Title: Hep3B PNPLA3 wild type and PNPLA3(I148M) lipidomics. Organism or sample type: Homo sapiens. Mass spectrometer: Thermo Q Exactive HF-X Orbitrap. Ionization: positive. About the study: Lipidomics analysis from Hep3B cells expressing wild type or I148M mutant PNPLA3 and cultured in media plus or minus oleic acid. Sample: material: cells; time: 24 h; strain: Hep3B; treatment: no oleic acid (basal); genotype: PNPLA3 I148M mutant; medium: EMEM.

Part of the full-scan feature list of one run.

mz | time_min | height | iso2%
1524.1895 | 14.33 | 6.6e5 | -
325.2735 | 14.33 | 6.1e5 | -
674.5697 | 14.33 | 5.3e5 | -
794.5675 | 14.35 | 1.8e6 | -
814.7192 | 14.35 | 1.4e6 | -
852.5877 | 14.36 | 1.7e6 | -
858.6687 | 14.36 | 8.6e5 | -
1095.7587 | 14.36 | 5.6e5 | -
806.6374 | 14.38 | 1.0e6 | -
756.4808 | 14.38 | 6.4e5 | -
833.6517 | 14.39 | 3.9e6 | -
1560.1929 | 14.39 | 2.8e6 | 66
1518.1474 | 14.39 | 1.9e6 | 50
648.5549 | 14.39 | 1.2e6 | -
624.5550 | 14.39 | 8.1e5 | -
768.7952 | 14.39 | 7.1e5 | -
302.7908 | 14.39 | 5.3e5 | -
1550.2093 | 14.41 | 2.4e6 | 44
852.6472 | 14.41 | 1.2e6 | -
1094.7540 | 14.41 | 6.5e5 | -
746.1973 | 14.41 | 6.1e5 | -
788.7017 | 14.42 | 4.4e6 | -
1508.1616 | 14.42 | 3.4e6 | 50
795.1342 | 14.42 | 2.0e6 | -
1556.1612 | 14.42 | 1.3e6 | 66
752.5721 | 14.42 | 1.1e6 | -
740.6378 | 14.42 | 9.7e5 | -
758.6055 | 14.42 | 8.3e5 | -
821.4723 | 14.42 | 6.8e5 | -
807.8732 | 14.42 | 5.7e5 | -
788.7262 | 14.43 | 2.1e6 | -
214.4530 | 14.43 | 1.7e6 | -
1602.2397 | 14.43 | 1.6e6 | 45
808.6656 | 14.43 | 1.4e6 | -
1514.1126 | 14.43 | 1.4e6 | -
788.7754 | 14.43 | 1.1e6 | -
788.4803 | 14.43 | 1.1e6 | -
1576.2264 | 14.45 | 4.2e6 | -
830.5214 | 14.45 | 1.1e6 | -
789.0131 | 14.45 | 1.1e6 | -
784.5208 | 14.45 | 7.8e5 | -
1530.1472 | 14.45 | 6.9e5 | -
778.5758 | 14.47 | 3.0e6 | 24
789.5332 | 14.47 | 2.3e6 | -
788.4554 | 14.47 | 1.2e6 | -
1568.1656 | 14.47 | 9.9e5 | -
302.7947 | 14.47 | 5.0e5 | -
853.6495 | 14.47 | 5.0e5 | -
1337.8669 | 14.48 | 5.1e6 | 42
1354.8934 | 14.48 | 3.1e6 | 41
1359.8477 | 14.48 | 2.6e6 | 42
1578.2346 | 14.48 | 1.9e6 | -
789.5507 | 14.48 | 1.6e6 | -
716.5531 | 14.48 | 9.7e5 | -
788.2252 | 14.48 | 9.1e5 | -
567.5729 | 14.50 | 6.1e5 | -
659.5978 | 14.50 | 5.5e5 | -
785.5883 | 14.51 | 6.8e6 | -
844.6070 | 14.51 | 2.9e6 | -
789.0271 | 14.51 | 1.1e6 | -
801.5598 | 14.51 | 7.4e5 | -
703.5391 | 14.51 | 6.7e5 | -
1577.2295 | 14.53 | 4.0e6 | -
1172.7655 | 14.53 | 1.0e6 | -
825.6120 | 14.53 | 6.2e5 | -
681.5812 | 14.53 | 5.9e5 | -
701.6546 | 14.53 | 5.2e5 | -
826.5725 | 14.54 | 4.3e6 | 23
892.6063 | 14.54 | 2.0e6 | -
800.1081 | 14.54 | 1.2e6 | -
1598.2077 | 14.54 | 9.1e5 | -
736.5757 | 14.54 | 6.7e5 | -
1204.9052 | 14.54 | 6.7e5 | -
758.2228 | 14.54 | 5.3e5 | -
789.6871 | 14.56 | 2.6e6 | -
829.5753 | 14.56 | 5.0e5 | -
227.0703 | 14.57 | 1.5e6 | -
811.1002 | 14.57 | 1.2e6 | -
706.5375 | 14.57 | 6.6e5 | -
794.6221 | 14.57 | 6.4e5 | -
835.6592 | 14.57 | 6.3e5 | -
858.6691 | 14.57 | 6.1e5 | -
565.5665 | 14.58 | 5.6e6 | -
782.1777 | 14.58 | 2.3e6 | -
878.5864 | 14.58 | 1.3e6 | -
849.6183 | 14.58 | 1.1e6 | -
848.6161 | 14.58 | 1.1e6 | -
796.1470 | 14.58 | 1.0e6 | -
872.5671 | 14.58 | 8.8e5 | -
807.5923 | 14.58 | 5.3e5 | -
832.6542 | 14.60 | 2.9e6 | -
1579.2359 | 14.60 | 7.5e5 | -
585.4765 | 14.60 | 5.1e5 | -
766.5734 | 14.62 | 1.3e6 | -
840.5735 | 14.62 | 5.7e5 | -
818.5915 | 14.63 | 6.0e6 | -
859.2507 | 14.63 | 7.7e5 | 91
788.6834 | 14.65 | 2.9e6 | -
662.5722 | 14.65 | 1.2e6 | -
1584.1929 | 14.65 | 1.0e6 | 55
